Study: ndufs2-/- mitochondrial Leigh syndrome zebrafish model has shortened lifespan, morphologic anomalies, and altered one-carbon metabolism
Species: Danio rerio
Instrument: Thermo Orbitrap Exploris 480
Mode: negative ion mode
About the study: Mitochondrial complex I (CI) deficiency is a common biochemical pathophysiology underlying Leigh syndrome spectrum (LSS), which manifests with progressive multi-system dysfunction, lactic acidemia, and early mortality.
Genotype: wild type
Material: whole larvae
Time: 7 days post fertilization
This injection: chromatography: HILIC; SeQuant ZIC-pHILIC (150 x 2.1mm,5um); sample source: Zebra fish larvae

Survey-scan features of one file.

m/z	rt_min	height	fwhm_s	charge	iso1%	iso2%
468.080	4.86	7.8e5	14	1	21	-
294.092	4.86	6.1e5	17	-	-	-
280.087	4.86	5.8e5	11	-	-	-
534.109	4.86	3.3e5	14	-	-	-
206.069	4.86	2.8e5	16	-	-	-
372.080	4.86	1.8e5	17	-	-	-
660.341	4.86	1.5e5	23	2	90	-
200.019	4.86	1.4e5	17	-	-	-
403.221	4.86	1.4e5	16	-	-	-
127.040	4.86	1.3e5	44	-	-	-
619.080	4.86	1.3e5	10	-	-	-
785.154	4.86	1.2e5	11	-	-	-
119.025	4.86	1.1e5	46	-	-	-
357.081	4.88	1.5e6	7	1	12	-
306.059	4.88	7.8e5	14	-	-	-
553.154	4.88	6.3e5	14	1	26	-
482.255	4.88	3.5e5	16	2	60	-
906.460	4.88	3.2e5	24	2	130	-
569.128	4.88	3.0e5	13	-	-	-
901.969	4.88	2.7e5	14	-	-	-
126.056	4.88	2.1e5	17	-	-	-
294.056	4.88	2.1e5	6	-	-	-
379.101	4.88	2.0e5	10	-	-	-
370.015	4.88	1.8e5	13	-	-	-
526.038	4.88	1.8e5	13	-	-	-
532.169	4.88	1.8e5	9	-	-	-
480.240	4.88	1.7e5	24	-	-	-
373.078	4.88	1.7e5	14	-	-	-
217.022	4.88	1.6e5	17	-	-	-
226.777	4.88	1.5e5	20	-	-	-
417.200	4.88	1.5e5	19	-	-	-
510.064	4.88	1.4e5	19	-	-	-
208.964	4.88	1.3e5	14	-	-	-
405.105	4.88	1.1e5	10	-	-	-
642.092	4.88	1.1e5	16	-	-	-
116.929	4.88	1.1e5	33	-	-	-
324.134	4.88	1.1e5	10	-	-	-
626.101	4.88	1.0e5	7	-	-	-
85.005	4.90	1.6e6	74	-	-	-
231.136	4.90	8.5e5	14	1	10	-
217.035	4.90	7.5e5	17	-	-	-
887.452	4.90	3.6e5	20	1	45	-
173.046	4.90	2.4e5	17	-	-	-
233.009	4.90	2.2e5	17	-	-	-
474.168	4.90	1.9e5	7	-	-	-
92.026	4.90	1.7e5	23	-	-	-
191.020	4.90	1.5e5	17	-	-	-
245.078	4.90	1.5e5	14	-	-	-
227.141	4.90	1.5e5	34	-	-	-
315.012	4.90	1.4e5	16	-	-	-
227.166	4.90	1.2e5	33	-	-	-
441.081	4.90	1.2e5	9	-	-	-
346.120	4.90	1.1e5	11	-	-	-
183.030	4.90	1.1e5	107	-	-	-
112.016	4.90	1.0e5	53	-	-	-
171.008	4.93	5.0e5	14	-	-	-
272.056	4.93	3.4e5	14	-	-	-
135.033	4.93	2.4e5	11	-	-	-
257.240	4.93	2.1e5	19	-	-	-
173.005	4.93	1.7e5	11	-	-	-
309.026	4.95	6.2e5	13	1	17	-
136.029	4.95	4.2e5	14	-	-	-
159.067	4.95	4.0e5	16	-	-	-
293.052	4.98	1.7e6	13	-	-	-
394.100	4.98	1.3e6	11	1	16	-
299.075	4.98	7.9e5	14	1	10	-
237.076	4.98	7.7e5	14	1	17	-
286.031	4.98	6.6e5	16	-	-	-
302.173	4.98	4.4e5	16	-	-	-
410.074	4.98	4.3e5	11	-	-	-
288.157	4.98	3.6e5	27	-	-	-
302.005	4.98	3.4e5	19	-	-	-
887.954	4.98	3.3e5	13	-	-	-
346.162	4.98	2.5e5	20	-	-	-
901.468	4.98	2.2e5	17	-	-	-
299.038	4.98	2.2e5	10	-	-	-
321.057	4.98	2.1e5	13	-	-	-
539.751	4.98	1.9e5	21	-	-	-
375.055	4.98	1.8e5	14	-	-	-
194.987	4.98	1.7e5	14	-	-	-
249.110	4.98	1.6e5	14	-	-	-
350.173	4.98	1.6e5	9	-	-	-
492.077	4.98	1.5e5	7	-	-	-
519.258	4.98	1.4e5	11	-	-	-
391.029	4.98	1.3e5	7	-	-	-
491.230	4.98	1.2e5	19	-	-	-
511.122	4.98	1.2e5	10	-	-	-
218.069	4.98	1.1e5	13	-	-	-
294.038	5.00	6.1e5	14	-	-	-
192.990	5.00	5.1e5	16	-	-	-
387.079	5.00	3.9e5	16	-	-	-
220.009	5.00	3.6e5	11	-	-	-
495.148	5.00	2.8e5	9	-	-	-
285.087	5.00	2.7e5	14	-	-	-
476.103	5.00	2.4e5	7	-	-	-
663.215	5.00	2.2e5	17	1	41	-
157.013	5.00	2.0e5	20	-	-	-
403.053	5.00	1.6e5	13	-	-	-
248.977	5.00	1.6e5	7	-	-	-
365.097	5.00	1.4e5	11	-	-	-
219.099	5.00	1.1e5	14	-	-	-
283.270	5.00	1.0e5	48	-	-	-
159.030	5.02	9.5e5	14	-	-	-
318.083	5.02	5.9e5	14	1	13	-
296.035	5.02	2.2e5	17	-	-	-
334.057	5.02	1.5e5	17	-	-	-
201.125	5.05	1.4e6	14	1	10	-
252.088	5.05	8.2e5	16	1	17	-
122.025	5.05	4.9e5	14	-	-	-
191.083	5.05	2.4e5	16	-	-	-
481.248	5.05	2.0e5	16	-	-	-
307.074	5.05	1.5e5	28	-	-	-
336.994	5.05	1.4e5	11	-	-	-
219.052	5.05	9.9e4	21	-	-	-
115.040	5.07	2.0e6	9	1	6	-
292.069	5.09	1.5e6	13	1	14	-
251.104	5.09	2.8e5	14	-	-	-
257.240	5.09	1.4e5	6	-	-	-
158.046	5.12	1.6e6	11	1	7	-
112.041	5.12	1.6e5	13	-	-	-
149.995	5.12	1.6e5	44	-	-	-
185.969	5.12	1.2e5	44	-	-	-
820.442	5.12	1.1e5	23	-	-	-
104.044	5.14	3.4e5	11	-	-	-
617.802	5.14	1.1e5	20	2	84	-
258.008	5.14	1.1e5	11	-	-	-
97.030	5.14	1.1e5	40	-	-	-
169.012	5.16	2.5e5	10	-	-	-
180.031	5.16	1.3e5	9	-	-	-
187.109	5.19	6.8e5	13	1	13	-
404.083	5.19	2.3e5	10	-	-	-
234.060	5.19	1.8e5	7	-	-	-
292.131	5.19	1.4e5	16	-	-	-
435.237	5.21	1.1e5	14	-	-	-
249.092	5.21	1.1e5	11	-	-	-
589.177	5.24	9.6e5	14	-	-	-
235.061	5.24	6.3e5	14	-	-	-
464.106	5.24	4.0e5	13	1	18	-
318.168	5.24	2.5e5	17	-	-	-
627.133	5.24	2.0e5	10	-	-	-
172.098	5.24	1.5e5	16	-	-	-
267.147	5.24	1.2e5	14	-	-	-
226.084	5.24	1.1e5	11	-	-	-
358.084	5.24	1.0e5	19	-	-	-
211.062	5.26	9.6e5	10	1	9	-
529.156	5.26	8.1e5	13	1	20	-
297.060	5.26	6.1e5	14	-	-	-
611.159	5.26	4.2e5	13	1	25	-
192.053	5.26	3.7e5	17	-	-	-
216.053	5.26	3.2e5	14	-	-	-
486.088	5.26	2.7e5	13	-	-	-
232.548	5.26	2.5e5	13	-	-	-
384.149	5.26	2.1e5	13	-	-	-
502.062	5.26	2.1e5	14	-	-	-
258.045	5.26	1.8e5	10	-	-	-
256.046	5.26	1.8e5	17	-	-	-
160.008	5.26	1.6e5	11	-	-	-
612.410	5.26	1.6e5	21	-	-	-
560.263	5.26	1.4e5	20	2	85	-
192.042	5.26	1.1e5	16	-	-	-
551.138	5.26	1.1e5	10	-	-	-
738.392	5.26	1.0e5	21	2	65	-
217.120	5.28	1.2e6	13	1	10	-
180.053	5.28	8.7e5	14	-	-	-
220.065	5.28	6.0e5	11	1	9	-
98.025	5.28	3.4e5	41	-	-	-
469.135	5.28	3.2e5	11	1	20	-
234.068	5.28	2.1e5	17	-	-	-
92.975	5.28	2.1e5	11	-	-	-
234.067	5.28	2.0e5	11	-	-	-
164.003	5.28	1.8e5	13	-	-	-
188.093	5.28	1.3e5	13	-	-	-
278.115	5.28	1.3e5	19	-	-	-
316.067	5.28	1.1e5	13	-	-	-
474.065	5.28	1.1e5	16	-	-	-
168.060	5.31	1.2e5	23	-	-	-
190.037	5.33	3.3e5	11	-	-	-
187.062	5.33	1.7e5	21	-	-	-
359.194	5.33	1.5e5	26	-	-	-
458.092	5.33	1.5e5	19	-	-	-
501.666	5.33	1.4e5	20	-	-	-
352.090	5.33	1.3e5	14	-	-	-
498.342	5.36	5.0e5	20	1	31	-
221.094	5.36	3.1e5	11	-	-	-
279.010	5.36	1.7e5	31	-	-	-
235.046	5.36	1.0e5	20	-	-	-
283.131	5.38	5.9e5	13	1	16	-
219.081	5.38	2.2e5	11	-	-	-
537.666	5.38	2.0e5	34	2	62	-
163.062	5.40	1.5e5	14	-	-	-
262.956	5.40	1.4e5	14	-	-	-
235.997	5.40	1.1e5	19	-	-	-
190.037	5.43	3.9e5	11	-	-	-
329.184	5.43	1.9e5	14	-	-	-
319.152	5.43	1.8e5	14	-	-	-
222.078	5.45	6.6e5	10	1	14	-
371.267	5.45	1.2e5	27	-	-	-
102.028	5.45	1.1e5	23	-	-	-
247.970	5.45	1.1e5	30	-	-	-
315.072	5.45	1.1e5	10	-	-	-
